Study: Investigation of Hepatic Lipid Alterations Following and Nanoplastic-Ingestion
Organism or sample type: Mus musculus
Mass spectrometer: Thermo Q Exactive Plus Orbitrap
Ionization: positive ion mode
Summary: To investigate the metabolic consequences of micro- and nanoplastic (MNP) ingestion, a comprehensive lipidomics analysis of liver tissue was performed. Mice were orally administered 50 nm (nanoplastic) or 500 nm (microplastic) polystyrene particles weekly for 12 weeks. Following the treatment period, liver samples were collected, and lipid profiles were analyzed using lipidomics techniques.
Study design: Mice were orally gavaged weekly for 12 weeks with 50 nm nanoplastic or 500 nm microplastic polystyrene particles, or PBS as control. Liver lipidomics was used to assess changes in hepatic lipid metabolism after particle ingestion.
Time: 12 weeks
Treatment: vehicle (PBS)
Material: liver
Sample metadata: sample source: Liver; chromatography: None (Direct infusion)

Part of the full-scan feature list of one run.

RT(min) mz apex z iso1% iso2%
11.02 416.2845 9.0e4 - - -
11.02 420.2508 8.9e4 - - -
11.02 408.2226 6.5e4 - - -
11.03 422.2376 2.8e4 - - -
11.04 417.2600 1.1e5 - - -
11.04 391.2333 7.4e4 - - -
11.04 413.4099 7.3e4 - - -
11.04 429.2266 4.0e4 - - -
11.04 392.2375 3.2e4 - - -
11.05 388.3414 1.9e5 - - -
11.05 398.2746 9.9e4 - - -
11.05 418.2277 3.0e4 - - -
11.05 383.1908 3.0e4 - - -
11.06 385.2735 1.7e5 - - -
11.06 399.7476 1.1e5 - - -
11.06 429.4048 7.4e4 - - -
11.06 427.2809 3.4e4 - - -
11.06 408.2581 2.9e4 - - -
11.07 397.3350 1.1e5 - - -
11.07 399.3574 7.6e4 - - -
11.07 419.1671 7.1e4 - - -
11.07 424.1654 6.9e4 - - -
11.07 394.3523 3.7e4 - - -
11.08 418.7551 6.7e4 - - -
11.08 391.2611 1.2e5 - - -
11.08 383.1229 9.9e4 - - -
11.08 407.2422 9.2e4 - - -
11.08 387.6973 8.2e4 - - -
11.08 396.2591 8.1e4 - - -
11.08 393.2273 7.4e4 - - -
11.08 427.2363 3.9e4 - - -
11.08 418.3155 2.9e4 - - -
11.09 382.2432 1.1e5 - - -
11.09 430.2536 4.5e4 - - -
11.09 428.3728 4.3e4 - - -
11.09 389.1568 3.6e4 - - -
11.09 384.1862 2.7e4 - - -
11.10 409.1469 8.6e4 - - -
11.10 401.2601 8.2e4 - - -
11.11 419.3512 3.0e4 - - -
11.12 398.2743 1.0e5 - - -
11.12 419.2676 7.6e4 - - -
11.12 386.7399 7.1e4 - - -
11.12 404.2488 6.8e4 - - -
11.12 386.2747 3.8e4 - - -
11.13 421.7604 1.2e5 - - -
11.13 430.0880 1.0e5 - - -
11.13 385.2064 9.5e4 - - -
11.13 395.2270 8.4e4 - - -
11.13 409.2712 6.9e4 - - -
11.13 386.2532 6.7e4 - - -
11.13 414.3573 4.2e4 - - -
11.13 402.2270 3.5e4 - - -
11.15 412.4147 9.5e4 - - -
11.15 385.2200 3.3e4 - - -
11.15 399.7383 3.2e4 - - -
11.15 394.2433 3.5e4 - - -
11.16 429.2329 6.1e4 - - -
